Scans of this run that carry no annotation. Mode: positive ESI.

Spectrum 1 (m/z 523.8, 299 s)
{"ms2": [[302.9, 100], [338.4, 95], [457.8, 95], [407.9, 93], [367.6, 89], [412.3, 89], [452.9, 87], [493.1, 87], [509.9, 87], [475.7, 79], [379.5, 75], [395.5, 75], [461.5, 75], [380.9, 74], [437.9, 74], [340.0, 72], [489.5, 71], [451.8, 69]]}

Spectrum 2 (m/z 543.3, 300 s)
{"ms2": [[543.2, 100], [465.9, 80], [311.2, 61], [410.3, 61], [368.9, 53], [507.5, 52], [369.9, 51], [502.9, 51], [341.1, 49], [133.4, 47], [110.9, 45], [334.8, 43], [498.5, 43], [392.8, 43], [440.8, 41], [348.9, 39], [329.2, 39], [175.9, 38]]}

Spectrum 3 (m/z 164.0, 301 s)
{"ms2": [[143.0, 100], [125.0, 66], [126.0, 53], [149.1, 51], [144.0, 49], [144.0, 46], [164.1, 44], [134.2, 38], [134.0, 34], [137.1, 26], [146.1, 26], [134.8, 20], [143.5, 20]]}

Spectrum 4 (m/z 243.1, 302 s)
{"ms2": [[243.1, 100], [239.9, 42], [229.6, 32], [218.0, 31], [213.4, 27], [194.9, 26], [201.1, 26], [232.1, 26], [238.9, 26], [133.0, 25], [180.6, 25], [221.5, 25], [222.4, 25], [185.9, 24], [214.4, 24], [123.1, 23], [175.1, 23], [217.9, 23]]}

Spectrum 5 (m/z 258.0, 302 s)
{"ms2": [[235.0, 100], [258.0, 77], [198.9, 53], [252.9, 48], [151.7, 33], [232.9, 33], [159.3, 31], [223.7, 31], [217.4, 31], [221.0, 28], [147.9, 26], [236.9, 25], [190.9, 25], [198.9, 25], [203.9, 25], [229.9, 25], [237.9, 25], [185.0, 24]]}

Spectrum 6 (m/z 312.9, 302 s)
{"ms2": [[294.9, 100], [312.9, 67], [258.9, 50], [269.9, 40], [290.9, 39], [206.1, 37], [282.9, 37], [276.9, 36], [282.0, 36], [233.9, 36], [245.0, 36], [252.9, 36], [278.9, 35], [220.5, 34], [163.2, 33], [272.1, 33], [173.0, 32], [281.1, 32]]}

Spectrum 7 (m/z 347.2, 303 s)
{"ms2": [[347.2, 100], [279.9, 29], [316.2, 27], [336.4, 26], [272.1, 25], [311.9, 25], [263.9, 25], [322.9, 24], [269.9, 23], [298.6, 22], [333.5, 22], [198.4, 22], [221.9, 22], [334.9, 21], [295.1, 21], [334.9, 20], [213.9, 20], [262.9, 20]]}

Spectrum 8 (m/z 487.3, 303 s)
{"ms2": [[446.9, 100], [411.8, 80], [350.9, 55], [410.8, 55], [437.2, 54], [469.5, 49], [284.3, 48], [447.9, 47], [369.4, 46], [464.9, 44], [448.9, 43], [310.2, 41], [206.0, 41], [153.1, 40], [455.7, 40], [416.5, 39], [370.0, 38], [443.2, 38]]}

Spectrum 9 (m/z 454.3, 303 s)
{"ms2": [[313.3, 100], [437.3, 47], [454.3, 45], [436.3, 41], [282.3, 29], [447.1, 29], [381.0, 26], [408.2, 26], [408.1, 24], [359.9, 24], [306.9, 22], [414.6, 22], [396.1, 22], [438.0, 21], [328.8, 21], [170.8, 20], [376.9, 20], [395.8, 20]]}

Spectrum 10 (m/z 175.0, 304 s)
{"ms2": [[175.0, 100], [171.0, 54], [157.0, 53], [150.5, 33], [97.2, 31], [98.5, 31], [139.0, 31], [163.5, 30], [134.0, 28], [172.1, 27], [107.0, 27], [117.0, 27], [134.9, 27], [116.9, 26], [159.0, 26], [146.1, 25], [160.1, 25], [132.5, 24]]}

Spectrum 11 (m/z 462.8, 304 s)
{"ms2": [[462.8, 100], [310.2, 27], [428.9, 22], [381.0, 20], [385.2, 18], [367.4, 17], [460.3, 17], [278.2, 17], [217.0, 17], [438.6, 17], [419.2, 16], [301.1, 15], [302.9, 15], [319.1, 15], [359.0, 15], [462.8, 15], [404.4, 15], [165.0, 15]]}

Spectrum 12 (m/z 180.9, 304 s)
{"ms2": [[134.9, 100], [141.0, 69], [148.0, 68], [165.1, 66], [102.0, 60], [175.0, 59], [114.0, 56], [167.6, 56], [170.0, 56], [98.0, 54], [169.5, 54], [151.5, 53], [105.5, 48], [181.0, 47], [133.9, 46], [153.0, 46], [161.0, 46], [167.1, 46]]}

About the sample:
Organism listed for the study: Montastraea annularis
Mass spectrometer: maXis
Sample: method: maXis
Data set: M annularis microbial community isolates
